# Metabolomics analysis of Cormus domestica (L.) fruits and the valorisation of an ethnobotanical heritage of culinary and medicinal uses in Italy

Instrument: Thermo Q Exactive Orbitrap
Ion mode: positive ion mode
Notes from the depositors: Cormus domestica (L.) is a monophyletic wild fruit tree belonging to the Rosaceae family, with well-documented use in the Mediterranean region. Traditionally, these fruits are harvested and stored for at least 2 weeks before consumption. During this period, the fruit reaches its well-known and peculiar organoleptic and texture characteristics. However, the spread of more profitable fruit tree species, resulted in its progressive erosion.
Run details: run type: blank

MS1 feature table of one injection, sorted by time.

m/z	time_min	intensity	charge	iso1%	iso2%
429.2760	10.95	1.5e6	-	-	-
436.3780	10.95	1.1e6	1	35	-
149.0069	10.96	8.1e5	-	-	-
327.2204	10.96	2.0e6	-	-	-
625.5871	10.96	1.4e6	1	52	-
341.1998	10.96	1.1e6	-	-	-
373.2257	10.96	9.3e5	-	-	-
359.2470	10.96	6.2e5	-	-	-
383.2142	10.96	5.8e5	-	-	-
363.1816	10.96	5.3e5	-	-	-
350.3026	10.96	5.0e5	-	-	-
375.2958	10.96	4.7e5	-	-	-
149.0230	10.97	1.0e6	-	-	-
481.3495	10.97	4.6e5	-	-	-
155.1062	10.97	4.4e5	-	-	-
338.2311	10.97	4.3e5	-	-	-
441.3334	10.97	4.6e5	-	-	-
539.3914	10.98	7.6e5	-	-	-
310.3101	10.99	7.7e5	-	-	-
507.3651	10.99	7.2e5	-	-	-
339.2867	10.99	4.4e5	-	-	-
285.2978	10.99	5.6e5	-	-	-
332.2925	10.99	5.0e5	-	-	-
149.0070	11.00	8.2e5	-	-	-
246.9435	11.00	5.4e5	-	-	-
381.2972	11.01	2.9e6	-	-	-
377.3022	11.01	2.1e6	1	22	-
424.3024	11.01	1.0e6	-	-	-
149.0065	11.01	8.6e5	-	-	-
367.2152	11.01	1.8e6	-	-	-
389.1967	11.01	6.9e5	-	-	-
321.2097	11.01	6.5e5	-	-	-
353.2360	11.02	2.0e6	-	-	-
327.2269	11.02	8.0e5	-	-	-
463.3384	11.02	6.1e5	-	-	-
377.2022	11.02	6.1e5	-	-	-
395.2140	11.02	5.9e5	-	-	-
380.2846	11.02	5.1e5	-	-	-
167.0674	11.02	4.7e5	-	-	-
549.2405	11.03	1.8e6	1	28	-
